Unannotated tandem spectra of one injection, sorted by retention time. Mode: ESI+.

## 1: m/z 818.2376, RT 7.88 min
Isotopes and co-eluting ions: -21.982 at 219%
70.0668 7
86.1016 7
184.0777 25
206.0647 18
330.1585 10
331.1450 7
429.2121 14
430.2143 22
533.2773 7
594.8015 10
595.2917 7
595.8062 7
635.1683 14
818.2436 100

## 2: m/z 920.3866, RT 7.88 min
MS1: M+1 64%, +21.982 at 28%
184.0739 6
190.0942 6
194.9731 6
204.1024 6
298.1212 11
357.1571 37
393.1764 11
528.2136 45
635.1683 11
758.3490 11
818.2677 17
840.8334 11
902.3373 11
920.3811 100

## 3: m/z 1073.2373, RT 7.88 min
119.9952 1
184.0815 3
437.1740 3
464.1442 3
566.2318 4
646.1814 12
664.1998 3
891.2058 3
920.4067 3
944.1918 7
1053.8138 3
1054.0192 3
1055.2423 3
1073.2279 100

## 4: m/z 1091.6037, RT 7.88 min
851.8149 2
875.8167 2
913.5083 2
944.1702 2
1053.8320 2
1054.0328 2
1071.7919 2
1073.2324 19
1073.3522 2
1073.5686 2
1088.5028 2
1089.5927 2
1089.7086 2
1091.6023 100

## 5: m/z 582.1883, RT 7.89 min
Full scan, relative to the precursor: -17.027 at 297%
70.0691 33
136.0722 33
184.0758 67
231.0466 33
274.0493 33
308.0988 67
355.0911 100
389.1433 33
447.8610 33
453.1467 33
484.1320 67
504.9801 33
565.1722 67
582.1942 100

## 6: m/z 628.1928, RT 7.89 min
70.0668 18
84.0844 35
86.1016 27
101.1059 18
129.1062 100
211.1514 18
226.1277 27
231.0551 18
243.1554 35
297.0860 27
436.2723 48
453.3083 35
540.8333 35
619.8580 27

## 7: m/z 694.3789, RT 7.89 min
60.0436 15
74.0594 15
101.0762 15
227.0713 30
245.0877 45
288.1337 30
298.1285 30
316.1281 45
369.1684 30
387.1692 100
388.1625 30
426.1285 30
486.2556 30
628.3685 83

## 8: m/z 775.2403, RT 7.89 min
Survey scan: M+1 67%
70.0644 18
72.0833 18
86.0938 18
157.0327 18
226.0770 18
238.0717 18
274.1052 55
305.1899 18
355.0884 37
484.1320 55
550.1484 73
739.2173 37
757.2271 92
775.2345 100

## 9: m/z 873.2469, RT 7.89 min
184.0758 11
231.0551 11
274.0959 11
286.9469 11
389.2681 11
401.3640 11
551.1708 34
635.1683 23
724.3829 23
726.1769 34
775.2149 23
775.4145 23
855.2350 100
873.2482 34

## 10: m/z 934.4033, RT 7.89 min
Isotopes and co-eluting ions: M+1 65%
184.0796 5
204.1044 5
366.1556 7
407.1878 7
528.2103 24
613.1791 5
772.3455 10
814.7578 5
828.5673 5
855.2104 5
873.0862 5
873.5057 5
931.4783 7
934.4059 100

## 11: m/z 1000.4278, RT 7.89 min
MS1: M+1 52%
86.9238 7
407.1906 7
444.2607 7
473.2076 7
528.2072 7
548.2481 7
589.7499 7
591.3311 7
636.2597 7
643.1911 7
684.2735 7
693.0768 7
934.3844 63
1000.4229 100

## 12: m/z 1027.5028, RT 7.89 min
146.0641 38
174.0643 38
175.0744 25
184.0796 51
303.1164 25
356.1750 25
657.2531 25
702.2531 38
842.9252 38
999.8451 38
1000.1162 100
1000.2184 38
1000.4273 38
1011.9465 38

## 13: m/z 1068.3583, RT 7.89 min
244.1425 50
635.1719 50
842.3214 50
939.3269 50
999.9473 75
1000.1162 50
1000.2851 50
1000.3918 50
1011.8392 50
1027.2939 100
1027.4966 75
1027.6678 75
1039.9949 50
1051.2058 50

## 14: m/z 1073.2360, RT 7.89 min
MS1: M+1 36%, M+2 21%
159.0663 2
184.0777 3
330.0742 2
419.1252 2
437.1740 2
464.1351 5
566.2285 5
601.1765 2
646.1849 7
664.1853 2
944.1832 5
1053.6267 3
1068.3577 4
1073.2416 100

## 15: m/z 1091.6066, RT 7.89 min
222.9521 5
259.2374 5
533.8129 5
999.9295 9
1000.1162 9
1011.6783 9
1025.8574 9
1027.7534 14
1053.8320 9
1054.0327 9
1072.1875 9
1073.2371 57
1088.6604 9
1091.5929 100

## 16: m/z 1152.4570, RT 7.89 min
163.0668 5
325.1217 95
385.1586 5
428.0308 5
487.1827 100
649.2430 84
811.3036 57
973.3554 29
1091.7601 18
1091.8948 49
1092.0294 46
1092.1687 6
1135.4296 30
1152.4652 11

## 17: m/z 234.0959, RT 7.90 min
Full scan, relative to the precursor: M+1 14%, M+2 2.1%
56.0504 8
80.0527 5
84.0471 14
123.0596 100

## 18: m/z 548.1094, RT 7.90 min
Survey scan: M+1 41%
56.0525 12
83.0413 6
84.0458 9
106.0312 9
123.0596 100
136.0705 6
394.9507 6
428.0628 9
432.0351 6
437.1740 12
530.0013 6
530.2537 6

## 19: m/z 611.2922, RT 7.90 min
101.0720 71
102.0577 52
129.0679 65
130.0549 68
184.0815 24
240.1035 100
258.1118 35
318.1478 41
329.1608 40
574.5658 26
574.8253 65
575.0679 56
607.0833 69
607.3292 38

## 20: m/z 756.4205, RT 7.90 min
240.1079 25
258.1185 25
318.1453 25
574.8219 42
579.3154 25
607.0903 25
611.3395 25
611.5862 34
662.7228 25
705.4073 34
705.7358 25
729.0731 88
729.4033 100
729.7297 25

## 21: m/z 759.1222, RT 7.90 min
72.0821 40
234.0964 40
235.0779 80
385.2193 40
428.0570 60
503.1186 40
508.0070 40
580.0564 40
603.0698 40
619.0535 40
620.0469 100
741.1060 40
742.1088 100
756.4344 40

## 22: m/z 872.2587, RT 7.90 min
70.0656 50
72.0821 75
174.0606 25
183.1522 25
184.0758 25
217.0302 25
219.1284 25
550.1551 100
620.0504 50
718.9388 50
742.1126 50
788.3156 50
842.2969 50
842.5131 75

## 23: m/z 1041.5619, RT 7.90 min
54.8938 50
166.8700 50
168.0412 50
184.0720 50
268.1534 50
282.1558 50
324.9798 50
398.1776 50
446.2980 50
550.1584 50
563.8132 50
613.2069 50
614.1713 50
792.8242 100

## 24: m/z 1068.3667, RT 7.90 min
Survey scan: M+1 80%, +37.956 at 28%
87.1178 8
108.1458 8
137.8221 8
141.0464 8
175.8805 8
184.0815 15
204.0984 8
269.9907 8
307.1473 8
324.9621 8
367.1621 8
381.2137 8
1041.5499 15
1068.3761 100

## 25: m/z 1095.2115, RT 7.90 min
129.0583 33
275.9791 33
288.0812 33
330.0819 33
416.0753 33
458.0513 33
514.2535 33
533.4006 33
582.7911 33
610.0163 33
613.1860 67
966.1649 67
1051.0326 67
1068.3577 100

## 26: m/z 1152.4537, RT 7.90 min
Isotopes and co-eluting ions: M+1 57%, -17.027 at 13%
325.1293 65
487.1858 100
649.2430 74
811.3076 63
973.3686 29
1095.0409 6
1095.1665 7
1095.4641 5
1135.4485 24

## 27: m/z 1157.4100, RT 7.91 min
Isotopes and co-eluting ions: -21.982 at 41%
184.0834 1
308.6763 1
325.1217 4
487.1858 4
649.2502 4
811.3196 3
973.3730 3
988.0285 1
1094.8921 1
1095.1758 1
1095.3199 1
1135.4674 2
1152.4987 1
1157.4132 100

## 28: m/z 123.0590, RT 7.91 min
41.0281 6
42.0352 12
53.0417 9
78.0373 70
80.0540 100
95.0632 6
105.0495 6
123.0596 15

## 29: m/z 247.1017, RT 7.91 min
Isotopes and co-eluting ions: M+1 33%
80.0514 9
84.0471 9
136.0657 100
148.0650 9
149.0739 9

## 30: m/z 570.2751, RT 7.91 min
84.0497 12
136.0673 36
137.0642 12
142.0430 12
175.8172 12
177.0399 24
178.0361 12
179.0351 24
184.0759 12
185.0917 12
246.1539 100
408.2068 24
410.0488 24
570.2690 69

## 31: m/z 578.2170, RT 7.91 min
81.9525 50
134.0470 50
136.0706 50
155.8007 50
159.0664 50
164.1311 50
184.0854 100
187.0759 50
196.7827 50
241.0803 100
245.0944 100
246.1539 100
316.1308 100
370.1440 100

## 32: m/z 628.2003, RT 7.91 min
84.0458 67
86.1016 67
129.1143 67
297.0764 100
363.0939 100
425.2907 67
453.2936 67
529.9854 100
538.1568 100
545.8390 67
554.8494 67
555.1905 100
619.3860 67
628.1926 67

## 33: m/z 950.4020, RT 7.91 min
101.0748 7
117.0713 7
143.0027 7
154.0829 7
168.0668 7
203.1079 7
204.0905 7
209.2321 7
423.1920 14
528.2332 14
628.3758 21
629.2921 14
935.5236 14
950.3994 100

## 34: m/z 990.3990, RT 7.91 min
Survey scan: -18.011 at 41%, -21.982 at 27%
114.8467 9
133.0061 9
145.0468 9
163.0633 19
165.0470 9
184.0854 9
186.9433 9
204.0925 19
325.1270 100
487.1891 86
649.2397 46
811.3000 28
950.4124 28
950.6723 19

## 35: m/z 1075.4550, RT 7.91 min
72.9786 20
184.0778 40
247.2774 20
251.0954 20
325.1320 60
487.2015 40
566.3859 40
567.1990 20
568.2303 40
647.1895 40
950.5120 60
990.1948 40
1003.7021 40
1075.4579 100

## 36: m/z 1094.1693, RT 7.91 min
316.8033 7
1075.2643 7
1075.4579 14
1075.6100 27
1075.7437 100
1075.8866 71
1076.0479 11
1076.1631 18
1078.2942 7
1086.4827 7
1094.1627 61

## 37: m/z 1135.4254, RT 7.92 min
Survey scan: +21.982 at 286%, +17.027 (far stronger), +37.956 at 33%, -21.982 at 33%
325.1346 70
454.1946 24
487.2015 84
519.5290 24
649.2397 100
811.3080 37
1065.8745 24
1075.4625 24
1075.6007 24
1075.7299 24
1075.8866 24
1094.1674 61
1094.3812 37
1094.5439 37

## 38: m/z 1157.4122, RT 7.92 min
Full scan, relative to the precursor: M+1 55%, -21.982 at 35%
216.7634 1
224.0047 1
244.8635 1
317.9450 1
325.1219 1
328.1164 1
341.2512 1
341.8460 1
487.1798 1
811.3280 1
1075.5962 2
1094.1488 1
1094.3394 2
1157.3995 100

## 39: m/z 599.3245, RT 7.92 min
47.9346 67
97.0314 67
110.0733 100
148.0581 67
184.0797 67
266.1459 67
335.3654 67
391.1978 67
405.0243 67
411.7409 100
487.7353 67
488.2506 67
539.0897 67
595.3812 67

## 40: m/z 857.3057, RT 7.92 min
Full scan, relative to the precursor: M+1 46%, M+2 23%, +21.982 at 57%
72.0821 67
181.8025 33
184.0816 100
185.1012 33
194.2106 33
198.8642 33
218.0813 67
230.1333 67
437.3858 67
487.7415 67
589.3134 67
599.6685 67
821.1973 67
839.2981 67

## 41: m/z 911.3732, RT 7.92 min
86.0990 50
184.0816 50
206.0628 50
215.0679 50
241.0781 50
366.1612 75
384.1666 50
425.2037 50
521.6068 50
528.2300 75
534.2062 50
596.3555 50
749.3318 100
857.3123 100

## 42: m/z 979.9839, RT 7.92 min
61.8871 67
72.0821 67
184.0778 67
221.0927 67
367.1515 100
524.4126 67
785.7650 67
834.2408 67
882.3590 67
911.2928 67
911.5134 67
911.7935 67
918.4128 67
965.5452 67

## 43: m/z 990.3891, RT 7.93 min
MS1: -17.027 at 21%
129.0695 9
184.0759 18
191.0624 9
289.1032 9
325.1244 100
487.1767 57
637.1927 9
649.2505 23
731.9375 9
811.2960 9
962.5256 9
973.3910 9
979.8735 18
980.0407 9

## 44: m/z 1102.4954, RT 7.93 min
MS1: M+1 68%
46.0579 4
57.0056 4
60.0132 4
156.1763 4
184.0835 4
325.1244 4
341.2019 4
379.7637 4
468.4690 4
561.4767 4
575.2906 4
837.1010 4
860.1086 4
1102.4904 100

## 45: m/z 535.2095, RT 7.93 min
86.0977 7
102.0549 14
130.0532 14
148.0632 22
167.8736 7
176.0333 7
177.8148 7
184.2340 7
214.0755 7
241.1019 14
259.1129 7
277.1125 100
406.1703 22
535.2164 14

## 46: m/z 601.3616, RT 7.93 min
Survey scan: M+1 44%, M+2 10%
70.0691 5
195.1183 12
213.1307 14
292.1793 5
310.1916 15
361.2375 5
389.2292 5
407.2416 100
504.3044 18
601.3590 77

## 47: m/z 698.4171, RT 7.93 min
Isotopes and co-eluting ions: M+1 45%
51.9916 7
55.9999 7
70.0668 7
84.0483 7
86.0507 7
109.1096 7
213.1348 14
221.0925 14
310.1966 14
407.2444 45
504.2886 77
535.1937 14
601.3624 36
698.4073 100

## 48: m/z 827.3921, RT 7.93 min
70.0421 20
117.1108 20
137.1349 20
184.0815 20
213.0876 20
223.8952 20
227.1093 20
233.1705 20
243.1181 20
283.1197 20
504.2855 40
675.1500 40
698.4184 100
760.4711 40

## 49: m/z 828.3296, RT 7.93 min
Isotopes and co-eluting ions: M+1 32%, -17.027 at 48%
70.0679 40
163.0614 40
164.8898 20
184.0795 20
218.2202 20
230.0095 20
242.1089 20
282.3517 20
325.1292 100
333.0221 20
341.2094 20
553.1653 40
649.2500 40
666.0844 40

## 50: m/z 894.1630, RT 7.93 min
263.1507 15
278.0209 15
316.1155 15
330.1405 15
332.2813 15
367.1378 15
370.0950 15
392.2906 15
405.1824 15
430.1762 15
817.4677 29
827.6490 29
828.4538 29
894.1616 100

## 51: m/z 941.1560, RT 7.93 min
184.0776 33
708.7368 44
709.0660 55
709.4066 33
731.7545 33
738.4149 33
755.4296 44
755.7619 100
785.0988 44
785.4375 79
785.7605 33
804.4528 33
804.7837 33
941.1625 65

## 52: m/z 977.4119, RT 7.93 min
247.1071 12
396.1665 12
414.1939 12
528.2134 18
652.0175 12
755.4103 12
785.0948 12
815.3594 12
830.2062 12
939.1458 12
941.1495 12
941.2616 18
941.4125 12
977.4152 100

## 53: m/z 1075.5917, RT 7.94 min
70.0691 11
176.2142 6
184.0834 6
286.3520 11
528.2037 11
613.1963 11
941.1452 11
941.2659 11
941.3996 11
941.5117 11
977.4064 17
977.5381 11
993.0352 11
1075.5814 100

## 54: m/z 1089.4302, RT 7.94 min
184.0776 10
192.0270 10
204.0944 20
366.1555 20
528.2199 49
562.2158 20
927.3607 40
941.1581 20
1075.5769 50
1075.7290 40
1075.8857 100
1076.0332 50
1076.1531 40
1089.4392 96

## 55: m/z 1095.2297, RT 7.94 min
966.1953 14
1073.4163 14
1075.6045 14
1075.7336 14
1075.9042 14
1076.0194 14
1076.1624 22
1077.2137 14
1089.3047 14
1089.4438 22
1089.5784 22
1092.4425 14
1092.6237 14
1095.2174 100

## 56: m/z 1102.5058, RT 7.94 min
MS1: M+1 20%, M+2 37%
178.1185 3
184.0795 7
308.0765 3
332.8913 3
500.4048 3
502.9419 3
575.3340 3
1075.6276 7
1075.7382 7
1076.0286 7
1095.1895 10
1095.3290 7
1095.5895 10
1102.5176 100

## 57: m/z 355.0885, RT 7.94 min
84.0522 100
126.9943 50
133.1778 50
151.8077 50
157.8474 50
163.0453 50
172.0472 50
187.9706 50
202.9195 50
225.9333 50
234.9206 50
239.8792 50
240.7311 50
241.9515 50

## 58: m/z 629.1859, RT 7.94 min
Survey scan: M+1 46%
65.9346 25
70.0644 25
101.0719 50
174.0401 25
184.0795 50
276.1168 50
297.0835 100
389.1488 50
426.1284 75
475.1048 50
531.0013 50
538.1760 50
555.1801 75
556.1707 75

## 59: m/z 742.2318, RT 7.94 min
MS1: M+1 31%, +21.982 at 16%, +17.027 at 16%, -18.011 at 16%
72.0809 13
84.0470 13
86.0990 6
209.0084 6
355.0963 9
409.0956 6
471.2865 6
484.1319 18
538.1629 9
595.1682 24
613.1859 58
667.2020 9
724.2390 9
742.2234 100

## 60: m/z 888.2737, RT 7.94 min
316.1255 48
387.1663 100
486.2493 24
550.1549 24
551.3588 24
613.1893 24
622.3550 24
702.3273 24
742.2272 48
752.1152 24
816.9695 24
826.2264 24
839.8228 36
886.0902 48

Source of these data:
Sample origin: Homo sapiens
Mass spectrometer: ABI Sciex 6600 TripleTOF
Study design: Untargeted metabolomics of MCF-7 breast cancer cells comparing control cells with YEATS4 knockdown cells. The study tests how this histone crotonylation reader affects fatty acid metabolism. Pooled QC samples were also run.
Strain: MCF-7
Material: breast cancer cells
Genotype: YEATS6 knockdown
Run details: chromatography: Reversed phase; ACQUITY UPLC BEH Amide (100 x 2.1mm,1.7um)
Dataset: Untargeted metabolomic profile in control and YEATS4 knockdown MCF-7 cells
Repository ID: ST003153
